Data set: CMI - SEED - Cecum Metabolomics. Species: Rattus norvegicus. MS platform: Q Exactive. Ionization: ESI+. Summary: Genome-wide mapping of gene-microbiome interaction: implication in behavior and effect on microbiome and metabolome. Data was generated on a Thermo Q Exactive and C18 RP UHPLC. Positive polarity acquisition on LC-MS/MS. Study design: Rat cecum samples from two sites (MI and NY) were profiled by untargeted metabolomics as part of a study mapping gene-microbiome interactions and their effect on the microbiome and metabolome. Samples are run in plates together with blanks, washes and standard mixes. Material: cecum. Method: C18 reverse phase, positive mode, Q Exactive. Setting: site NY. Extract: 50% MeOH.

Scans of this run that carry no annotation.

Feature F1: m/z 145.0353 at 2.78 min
    60.987 1
    62.929 4
    78.997 1
    84.960 11
    91.054 1
    91.950 1
    97.008 7
    102.970 1
    103.956 2
    104.009 2
    117.070 2
    121.966 25
    122.019 100
    130.078 1

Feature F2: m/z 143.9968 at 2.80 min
    52.074 1
    60.958 2
    60.987 2
    62.929 2
    78.997 7
    84.960 100
    86.096 2
    97.008 24
    102.013 4
    102.970 15
    103.956 2
    120.023 73
    120.965 2
    120.981 3
    121.966 20
    122.019 86

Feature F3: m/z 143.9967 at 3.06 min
    60.958 3
    60.987 2
    61.072 1
    62.929 4
    78.997 4
    84.960 100
    97.007 23
    102.013 8
    102.970 12
    103.956 3
    120.023 62
    120.981 2
    121.966 32
    122.019 86

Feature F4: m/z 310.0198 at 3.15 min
    60.017 6
    93.868 7
    123.068 6
    124.028 6
    228.048 100
    229.053 36
    265.086 8
    310.022 11

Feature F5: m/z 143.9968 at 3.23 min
    56.965 2
    60.958 3
    60.987 4
    62.929 9
    74.873 2
    78.997 8
    79.018 4
    83.892 2
    84.960 93
    97.008 29
    102.013 8
    102.970 17
    117.070 3
    118.883 2
    120.023 87
    120.965 4
    120.981 3
    121.966 37
    122.019 100

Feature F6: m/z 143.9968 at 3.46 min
    60.958 4
    60.987 3
    62.929 8
    78.997 4
    79.018 11
    84.960 100
    88.023 3
    95.016 2
    97.008 29
    102.013 9
    102.970 13
    103.956 5
    120.023 81
    120.981 4
    121.966 40
    122.019 98

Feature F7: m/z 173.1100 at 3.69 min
    89.940 3
    90.903 4
    122.019 2
    130.966 2
    131.085 4
    131.930 5
    131.974 3
    133.065 8
    148.977 10
    149.941 18
    161.952 2
    173.107 100

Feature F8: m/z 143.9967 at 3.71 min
    56.965 2
    60.958 3
    62.929 3
    72.002 1
    78.997 4
    79.018 3
    84.960 78
    88.023 2
    96.045 2
    97.008 21
    102.013 7
    102.970 11
    103.955 7
    120.023 64
    120.965 2
    120.980 3
    121.966 40
    122.019 100
    134.012 2

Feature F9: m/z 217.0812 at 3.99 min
    56.889 5
    72.987 5
    80.948 10
    127.164 7
    146.919 5
    157.026 100
    158.029 19
    217.081 47

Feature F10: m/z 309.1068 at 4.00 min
    50.681 3
    61.073 3
    66.523 4
    88.181 4
    97.354 4
    159.040 16
    309.107 100

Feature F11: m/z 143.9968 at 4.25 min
    56.965 3
    60.958 7
    62.929 8
    70.013 3
    78.997 3
    79.018 17
    84.960 73
    88.023 3
    97.008 21
    102.013 2
    102.970 13
    103.054 2
    103.956 3
    117.070 2
    120.023 49
    120.965 2
    120.981 2
    121.966 47
    122.019 100
    128.062 2

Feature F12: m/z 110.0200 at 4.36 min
    67.054 20
    69.045 3
    77.999 12
    81.070 5
    86.007 2
    87.004 100
    96.009 11
    97.009 2

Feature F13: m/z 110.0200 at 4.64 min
    67.055 18
    69.045 3
    72.937 3
    77.999 12
    81.070 4
    87.004 100
    87.049 2
    93.045 2
    96.009 5
    100.075 2

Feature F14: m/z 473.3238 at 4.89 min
    53.926 4
    88.894 6
    170.020 5
    311.131 5
    385.686 7
    391.216 8
    409.224 54
    427.235 100
    428.240 8
    473.323 86

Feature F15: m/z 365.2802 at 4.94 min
    126.052 100
    208.892 10
    216.080 10
    240.231 72
    262.214 69
    307.272 85

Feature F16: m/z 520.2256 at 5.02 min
    150.091 13
    151.969 6
    166.087 6
    168.102 60
    228.048 100
    267.892 7
    285.227 7
    293.186 6
    405.231 6
    405.280 7

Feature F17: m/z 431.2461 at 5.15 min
    54.051 21
    121.101 29
    128.016 24
    210.838 29
    248.272 26
    256.738 25
    413.233 100

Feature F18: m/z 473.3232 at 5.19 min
    54.901 3
    64.984 3
    80.948 22
    91.908 4
    328.318 4
    449.260 5
    473.323 100

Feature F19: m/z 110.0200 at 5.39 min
    67.055 9
    69.045 4
    72.937 5
    77.999 12
    81.070 1
    86.006 4
    87.004 100
    88.004 1
    90.948 2
    93.045 1
    96.009 10

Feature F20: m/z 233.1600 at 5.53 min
    79.034 17
    162.128 23
    174.128 100
    229.963 20

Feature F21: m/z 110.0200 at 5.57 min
    67.054 6
    69.045 3
    72.937 4
    77.999 11
    81.070 2
    83.060 1
    86.006 1
    87.004 100
    90.948 2
    96.009 10

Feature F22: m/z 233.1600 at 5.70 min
    67.012 38
    148.112 86
    162.128 95
    174.128 100
    178.078 46

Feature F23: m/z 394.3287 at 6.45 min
    107.055 5
    152.914 5
    219.933 6
    258.196 5
    353.178 13
    394.329 100

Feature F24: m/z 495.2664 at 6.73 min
    58.068 4
    303.667 6
    411.198 22
    413.214 40
    431.224 99
    432.228 22
    449.234 100
    450.237 8
    454.234 6
    467.245 7
    472.247 6

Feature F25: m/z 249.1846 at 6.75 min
    67.054 10
    69.070 8
    75.981 4
    79.054 6
    81.070 32
    83.086 5
    91.054 5
    93.070 37
    95.086 29
    107.085 39
    109.101 7
    119.085 11
    121.101 47
    133.101 26
    135.117 100
    147.117 12
    153.091 10
    167.106 6
    175.112 7
    179.106 6
    189.164 21
    193.122 7
    203.143 6
    213.164 9
    231.175 20
    249.187 86

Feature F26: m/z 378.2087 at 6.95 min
    72.937 4
    73.924 2
    81.079 2
    84.046 2
    118.838 3
    219.795 3
    223.042 3
    333.151 6
    335.166 46
    337.182 100
    338.187 11
    353.179 5
    355.192 49
    356.197 4
    378.209 3

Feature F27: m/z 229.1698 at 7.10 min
    188.146 6
    229.170 100

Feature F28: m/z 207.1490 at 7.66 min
    51.004 2
    84.960 28
    102.970 3
    115.964 89
    125.985 4
    133.974 33
    143.997 3
    148.112 18
    149.060 5
    149.115 3
    165.990 3
    184.002 6
    189.137 3
    207.149 100

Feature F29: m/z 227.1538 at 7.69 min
    60.047 4
    84.061 6
    85.920 4
    90.977 40
    180.963 5
    227.154 100

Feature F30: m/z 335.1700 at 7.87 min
    72.937 10
    93.970 6
    109.102 5
    131.016 6
    187.003 6
    195.945 6
    331.136 12
    333.151 50
    335.167 100

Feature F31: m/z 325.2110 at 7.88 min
    59.939 5
    145.105 5
    155.077 6
    212.088 6
    325.211 100

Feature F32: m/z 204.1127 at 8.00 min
    71.930 1
    72.937 10
    90.948 4
    112.967 5
    113.964 100
    131.974 39
    134.096 2
    148.112 2
    154.990 8
    162.127 6

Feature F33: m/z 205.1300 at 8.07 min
    72.937 8
    90.948 3
    113.964 100
    131.974 38
    134.096 2
    148.112 2
    154.990 7
    162.128 6
    205.134 4

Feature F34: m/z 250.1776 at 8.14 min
    54.042 4
    250.177 100

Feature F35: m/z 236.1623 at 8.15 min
    57.070 11
    90.976 20
    110.973 14
    236.163 100

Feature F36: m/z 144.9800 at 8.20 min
    62.929 18
    103.955 14
    120.965 2
    121.966 100
    144.982 4

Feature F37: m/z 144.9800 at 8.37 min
    62.929 20
    103.955 13
    120.965 2
    121.966 100
    144.982 4

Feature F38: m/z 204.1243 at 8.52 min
    72.937 8
    90.948 3
    113.964 100
    114.966 1
    131.974 33
    134.096 1
    148.112 2
    154.990 7
    162.128 4

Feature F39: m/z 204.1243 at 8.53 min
    72.937 7
    90.948 3
    112.967 4
    113.964 100
    130.977 2
    131.974 38
    134.096 2
    148.112 3
    154.990 9
    162.128 5

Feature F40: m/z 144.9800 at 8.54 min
    60.045 2
    62.929 19
    103.956 14
    120.965 2
    121.966 100
    144.982 4
